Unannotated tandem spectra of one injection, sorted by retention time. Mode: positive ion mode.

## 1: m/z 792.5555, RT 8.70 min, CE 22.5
# 0-10%
214.0847	437.1549	445.5427
# 10-30%
184.0741
# 30-100%
651.5345

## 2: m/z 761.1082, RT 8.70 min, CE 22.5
# 0-10%
185.0766
# 30-100%
184.0732

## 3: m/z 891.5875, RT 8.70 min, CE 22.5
# 0-10%
265.2713
# 10-30%
236.2368	264.2688	548.5385	549.5440	705.5798	760.5881
# 30-100%
184.0732	631.5663	706.5841

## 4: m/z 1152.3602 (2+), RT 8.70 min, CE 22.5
# 0-10%
185.0768	600.4984	607.9000	897.2151	1520.1749	1521.1697	1543.1685	2101.1831
# 10-30%
599.5005	723.4900	724.4985	761.5861
# 30-100%
184.0732	760.5849	782.5662	783.5731

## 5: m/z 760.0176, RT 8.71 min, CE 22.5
# 30-100%
184.0733

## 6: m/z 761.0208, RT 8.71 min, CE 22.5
# 30-100%
184.0732

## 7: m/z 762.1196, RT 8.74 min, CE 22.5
# 10-30%
185.0768
# 30-100%
184.0733

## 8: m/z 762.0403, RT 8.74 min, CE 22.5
# 10-30%
185.0766
# 30-100%
184.0732

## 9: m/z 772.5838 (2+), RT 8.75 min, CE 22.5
# 0-10%
761.5846	782.5667	783.5685
# 10-30%
196.0733	772.5846
# 30-100%
184.0733

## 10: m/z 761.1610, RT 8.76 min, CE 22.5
# 30-100%
184.0733

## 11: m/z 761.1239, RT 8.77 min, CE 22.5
# 30-100%
184.0733

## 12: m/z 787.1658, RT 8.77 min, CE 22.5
# 30-100%
184.0733

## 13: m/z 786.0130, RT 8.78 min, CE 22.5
# 30-100%
184.0733

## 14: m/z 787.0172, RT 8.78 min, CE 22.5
# 30-100%
184.0732

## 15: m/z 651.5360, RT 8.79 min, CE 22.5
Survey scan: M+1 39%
# 0-10%
57.0703	70.0093	95.0854	143.9731	166.9672
# 10-30%
81.0700
# 30-100%
651.5367

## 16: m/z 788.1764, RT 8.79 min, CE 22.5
# 10-30%
185.0768
# 30-100%
184.0733

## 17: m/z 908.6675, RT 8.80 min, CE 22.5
# 0-10%
566.5504
# 30-100%
631.5659

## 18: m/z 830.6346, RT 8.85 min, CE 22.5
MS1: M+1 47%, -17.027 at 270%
# 10-30%
602.5216	786.5958
# 30-100%
184.0733

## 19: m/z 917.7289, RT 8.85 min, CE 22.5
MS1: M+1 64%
# 0-10%
285.0510	526.7995
# 10-30%
657.5812
# 30-100%
184.0732	786.5952

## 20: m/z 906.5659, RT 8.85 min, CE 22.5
# 0-10%
603.5304
# 10-30%
86.0967	146.9818	629.5491
# 30-100%
625.5168	749.5084	808.5823

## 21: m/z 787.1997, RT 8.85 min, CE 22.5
# 0-10%
185.0768
# 30-100%
184.0733

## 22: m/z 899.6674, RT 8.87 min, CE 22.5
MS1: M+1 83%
# 0-10%
184.1609
# 10-30%
786.5988
# 30-100%
184.0734

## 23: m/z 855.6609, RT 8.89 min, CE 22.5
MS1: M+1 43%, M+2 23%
# 0-10%
559.1797
# 10-30%
339.2880
# 30-100%
88.1121	627.5350

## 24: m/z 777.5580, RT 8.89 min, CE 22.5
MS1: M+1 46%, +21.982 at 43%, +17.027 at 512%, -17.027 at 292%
# 0-10%
186.0780
# 10-30%
185.0776
# 30-100%
184.0732	605.5501

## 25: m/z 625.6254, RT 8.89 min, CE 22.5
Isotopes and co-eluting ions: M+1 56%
# 0-10%
91.2357
# 30-100%
88.1121

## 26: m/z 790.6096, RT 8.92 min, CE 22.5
# 0-10%
164.0080	185.0770	186.0776	649.5161
# 10-30%
184.0732
# 30-100%
605.5500

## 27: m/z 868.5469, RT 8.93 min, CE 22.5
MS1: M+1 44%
# 0-10%
76.0850	127.9204	199.9423	202.9114	608.5613
# 10-30%
587.4996	606.5507
# 30-100%
146.9826	711.4931	770.5688

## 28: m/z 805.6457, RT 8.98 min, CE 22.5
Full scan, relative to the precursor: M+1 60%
# 0-10%
185.0773	761.5930
# 30-100%
88.1121	184.0731	577.5192

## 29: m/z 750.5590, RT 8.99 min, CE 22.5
# 0-10%
186.0778
# 10-30%
88.1121	185.0769
# 30-100%
184.0733

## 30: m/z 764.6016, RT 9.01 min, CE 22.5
# 0-10%
187.0809	764.6017
# 10-30%
185.0769	186.0777
# 30-100%
102.1277	184.0733

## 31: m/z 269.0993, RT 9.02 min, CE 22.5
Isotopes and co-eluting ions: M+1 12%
# 0-10%
149.0236	248.7230	251.2005
# 30-100%
269.0992

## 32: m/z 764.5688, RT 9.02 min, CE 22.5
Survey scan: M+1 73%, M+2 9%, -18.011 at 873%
# 0-10%
187.0810
# 10-30%
185.0768	186.0778
# 30-100%
102.1277	184.0732

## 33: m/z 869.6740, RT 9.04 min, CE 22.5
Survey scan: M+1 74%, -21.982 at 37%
# 10-30%
341.3044
# 30-100%
102.1277	627.5336

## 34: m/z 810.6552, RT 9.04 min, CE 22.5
# 30-100%
184.0733

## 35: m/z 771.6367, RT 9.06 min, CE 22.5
# 0-10%
70.0608	95.0855	204.1824	344.3137
# 10-30%
341.3051	342.3080	343.3111	628.5381	629.5417
# 30-100%
184.0734	630.5446

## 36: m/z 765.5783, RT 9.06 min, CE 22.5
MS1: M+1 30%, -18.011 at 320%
# 10-30%
103.1309
# 30-100%
102.1278

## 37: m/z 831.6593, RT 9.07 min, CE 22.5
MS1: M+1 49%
# 0-10%
185.0764
# 30-100%
88.1121	184.0734	603.5342

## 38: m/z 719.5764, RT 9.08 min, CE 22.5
# 0-10%
577.5189
# 30-100%
184.0733	578.5225

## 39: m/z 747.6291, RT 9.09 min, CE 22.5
# 0-10%
186.0777	604.5377	605.5408
# 10-30%
185.0768	606.5444
# 30-100%
184.0733

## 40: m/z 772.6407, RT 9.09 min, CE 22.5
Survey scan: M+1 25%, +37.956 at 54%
# 0-10%
631.5478
# 10-30%
185.0769
# 30-100%
184.0733

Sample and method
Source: Homo sapiens
MS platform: Thermo Q Exactive Orbitrap
Study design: Monophasic lipid extraction was characterised in HepG2 cancer cells. Cells were treated with a desaturase inhibitor for 24 h and compared with untreated controls to see changes in lipid families.
Sample: material: HepG2 cells; method: Reversed phase; Acquity CSH C18 (100 x 2.1mm, 1.7um); treatment: desaturase inhibitor; strain: HepG2; time: 24 h
Project: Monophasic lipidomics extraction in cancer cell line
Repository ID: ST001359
